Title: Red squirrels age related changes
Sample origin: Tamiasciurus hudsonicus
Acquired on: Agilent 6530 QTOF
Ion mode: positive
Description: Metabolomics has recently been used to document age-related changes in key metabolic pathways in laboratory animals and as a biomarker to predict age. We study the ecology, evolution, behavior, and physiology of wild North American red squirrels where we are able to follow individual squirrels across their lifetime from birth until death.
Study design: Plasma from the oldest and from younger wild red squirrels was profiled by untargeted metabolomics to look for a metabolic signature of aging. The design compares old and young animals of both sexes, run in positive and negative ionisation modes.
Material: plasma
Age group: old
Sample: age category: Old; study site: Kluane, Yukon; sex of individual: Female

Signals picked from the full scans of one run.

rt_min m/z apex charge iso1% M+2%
16.68 289.179 3.9e3 - - -
16.68 295.155 7.9e3 1 19 -
16.68 223.167 7.4e3 - - -
16.71 323.185 7.4e3 1 15 -
16.73 195.137 1.2e4 1 18 -
16.73 227.164 9.4e3 1 18 -
16.74 253.143 9.1e3 1 16 -
16.74 213.148 6.7e3 1 11 -
16.74 235.132 8.4e3 - - -
16.75 271.089 4.5e3 - - -
16.76 263.129 1.0e4 - - -
16.77 401.246 6.3e3 1 27 -
16.78 194.118 1.1e4 - - -
16.78 325.201 6.4e3 1 22 -
16.78 357.203 5.4e3 1 30 -
16.78 299.200 5.4e3 1 30 -
16.78 307.190 4.5e3 1 26 -
16.79 347.186 1.6e4 1 26 -
16.79 143.960 6.6e3 - - -
16.79 393.225 5.8e3 - - -
16.79 403.212 4.7e3 - - -
16.80 335.219 5.4e3 1 26 -
16.81 552.329 1.0e4 1 30 -
16.81 584.356 9.6e3 1 41 13
16.81 295.186 5.8e3 - - -
16.82 550.314 8.5e3 1 29 -
16.83 201.184 5.1e3 - - -
16.83 197.094 3.8e3 - - -
16.84 207.138 5.3e3 1 20 -
16.85 580.289 7.2e3 1 43 17
16.87 373.202 4.4e3 - - -
16.88 271.135 4.3e3 - - -
16.88 680.006 3.9e3 3 105 -
16.89 235.133 7.9e3 - - -
16.89 279.158 6.6e3 1 24 -
16.89 455.228 4.1e3 - - -
16.92 375.159 5.3e3 - - -
16.92 592.327 4.6e3 1 34 21
16.94 206.121 1.6e4 - - -
16.94 249.148 7.8e3 - - -
16.94 228.104 7.2e3 - - -
16.94 223.166 9.9e3 - - -
16.94 285.184 8.3e3 - - -
16.95 263.200 1.1e4 1 19 -
16.95 185.103 6.9e3 2 22 -
16.95 155.108 3.9e3 - - -
16.96 295.226 1.6e4 1 22 -
16.96 317.211 1.1e4 1 27 16
16.96 348.274 1.1e4 - - -
16.96 552.330 9.9e3 1 32 13
16.96 195.138 7.0e3 - - -
16.96 369.204 6.2e3 1 24 -
16.96 213.149 4.3e3 - - -
16.97 389.229 1.1e4 1 27 -
17.01 169.158 9.9e3 1 14 -
17.01 327.183 5.9e3 - - -
17.01 192.074 5.1e3 2 24 -
17.02 362.220 8.0e3 - - -
17.02 405.225 7.1e3 1 32 -
17.03 309.203 6.8e3 1 26 68
17.04 349.205 6.1e3 - - -
17.04 313.182 1.8e4 1 27 -
17.05 303.231 9.0e3 1 21 -
17.05 331.194 7.5e3 1 22 -
17.05 421.215 4.1e3 1 31 -
17.06 174.131 1.6e4 1 14 -
17.06 584.356 7.7e3 1 41 12
17.08 301.217 2.4e4 1 23 -
17.08 695.450 1.1e4 1 49 16
17.08 209.153 3.9e3 1 18 -
17.09 550.314 5.0e3 - - -
17.09 336.251 4.1e3 - - -
17.09 455.226 1.1e4 1 26 -
17.09 415.233 4.5e3 1 37 -
17.10 227.164 1.8e4 1 16 -
17.10 245.175 1.0e4 - - -
17.10 329.130 5.3e3 1 23 -
17.11 309.204 6.1e3 1 25 -
17.12 225.148 4.9e3 - - -
17.13 143.033 4.6e3 - - -
17.14 299.200 6.3e3 1 27 -
17.15 233.151 4.6e3 - - -
17.17 223.166 7.3e3 - - -
17.17 201.185 5.2e3 1 16 -
17.19 274.274 7.7e3 1 24 -
17.19 211.133 2.0e4 1 14 -
17.19 155.072 1.6e4 1 10 -
17.19 229.144 1.4e4 1 16 -
17.19 357.205 7.9e3 1 24 -
17.19 479.264 4.1e3 1 31 -
17.20 312.205 5.0e3 - - -
17.20 373.203 4.0e3 - - -
17.21 584.355 9.3e3 1 45 12
17.21 383.176 4.2e3 - - -
17.21 335.220 4.2e3 - - -
17.22 195.137 6.3e3 1 15 -
17.22 213.149 3.9e3 - - -
17.24 239.162 1.1e4 1 15 -
17.24 199.169 8.0e3 1 18 -
17.24 267.189 4.6e3 - - -
17.24 181.158 4.1e3 1 19 -
17.25 325.199 1.1e4 1 21 13
17.25 249.163 5.1e3 - - -
17.26 276.199 4.7e3 - - -
17.28 590.309 3.8e3 - - -
17.29 207.136 4.1e3 - - -
17.29 508.268 6.4e3 1 32 11
17.31 143.961 6.6e3 - - -
17.32 315.196 7.9e3 1 29 -
17.32 333.207 6.4e3 - - -
17.33 375.215 7.6e3 1 26 -
17.34 311.218 4.8e3 - - -
17.34 413.088 4.2e3 1 32 -
17.34 349.201 7.5e3 1 26 -
17.35 295.221 6.3e3 - - -
17.35 294.635 5.4e3 - - -
17.35 572.297 4.7e3 - - -
17.35 439.234 4.5e3 1 30 -
17.35 371.189 4.2e3 1 33 -
17.37 213.149 9.9e3 - - -
17.37 391.211 4.4e3 - - -
17.38 235.137 8.4e3 - - -
17.38 335.197 4.0e3 - - -
17.41 348.274 4.4e3 - - -
17.42 345.171 1.1e4 - - -
17.44 383.173 5.6e3 - - -
17.44 343.185 5.1e3 - - -
17.44 319.227 1.6e4 1 22 -
17.44 253.144 5.5e3 1 18 -
17.44 451.233 4.2e3 1 34 -
17.44 421.204 4.0e3 - - -
17.46 300.200 2.1e4 - - -
17.46 265.144 7.2e3 - - -
17.46 434.259 4.0e3 - - -
17.48 333.173 2.5e4 1 20 -
17.48 311.189 2.0e4 1 16 -
17.48 223.167 1.0e4 1 17 -
17.48 230.248 9.3e3 1 15 -
17.48 294.636 5.5e3 - - -
17.48 201.184 4.1e3 - - -
17.48 183.173 4.0e3 - - -
17.49 551.320 9.3e3 - - -
17.50 572.297 4.2e3 - - -
17.53 279.057 4.4e3 - - -
17.54 149.060 9.9e3 - - -
17.54 518.343 5.5e3 1 37 16
17.54 279.055 4.6e3 - - -
17.54 158.055 1.2e4 2 20 -
17.54 536.351 5.4e3 1 37 -
17.54 234.589 4.0e3 - - -
17.54 217.085 4.0e3 - - -
17.55 271.227 9.8e3 1 19 -
17.55 253.215 9.6e3 - - -
17.56 357.205 1.4e4 1 22 -
17.56 211.169 9.7e3 1 17 -
17.56 138.568 4.2e3 - - -
17.56 291.161 4.2e3 1 22 -
17.59 277.180 5.9e3 1 25 -
17.59 290.269 5.2e3 1 26 -
17.59 277.182 4.9e3 1 30 -
17.61 386.291 1.3e4 1 29 -
17.61 274.274 4.2e3 - - -
17.62 121.051 2.6e4 - - -
17.63 390.285 7.0e3 - - -
17.64 434.259 4.0e3 - - -
17.65 295.160 4.4e3 - - -
17.65 434.255 3.9e3 - - -
17.66 333.203 5.4e3 - - -
17.66 508.268 5.2e3 1 28 14
17.67 439.215 4.2e3 - - -
17.67 399.218 4.2e3 - - -
17.68 373.204 7.0e3 1 27 -
17.68 546.301 4.1e3 1 44 18
17.69 143.960 6.9e3 - - -
17.70 237.149 4.4e3 - - -
17.71 550.315 2.3e4 1 32 -
17.71 251.162 1.6e4 - - -
17.72 172.170 1.9e4 1 13 -
17.72 307.187 1.2e4 - - -
17.72 194.148 4.0e3 - - -
17.73 347.188 7.4e3 1 26 -
17.74 249.181 6.3e3 1 25 -
17.77 281.172 5.0e3 - - -
17.77 343.203 4.1e3 - - -
17.78 301.284 1.1e4 1 19 -
17.79 337.204 4.7e3 - - -
17.79 143.960 7.3e3 - - -
17.80 355.190 1.7e4 1 23 -
17.80 416.248 6.5e3 - - -
17.80 356.193 3.9e3 - - -
17.81 315.197 1.7e4 1 26 -
17.81 449.217 7.3e3 1 32 -
17.82 345.208 9.3e3 - - -
17.82 323.220 5.4e3 - - -
17.83 344.280 1.1e4 - - -
17.84 375.215 1.5e4 1 24 -
17.84 295.193 8.3e3 - - -
17.84 345.205 7.4e3 - - -
17.84 279.099 4.7e3 1 21 -
17.84 590.310 1.1e4 1 35 -
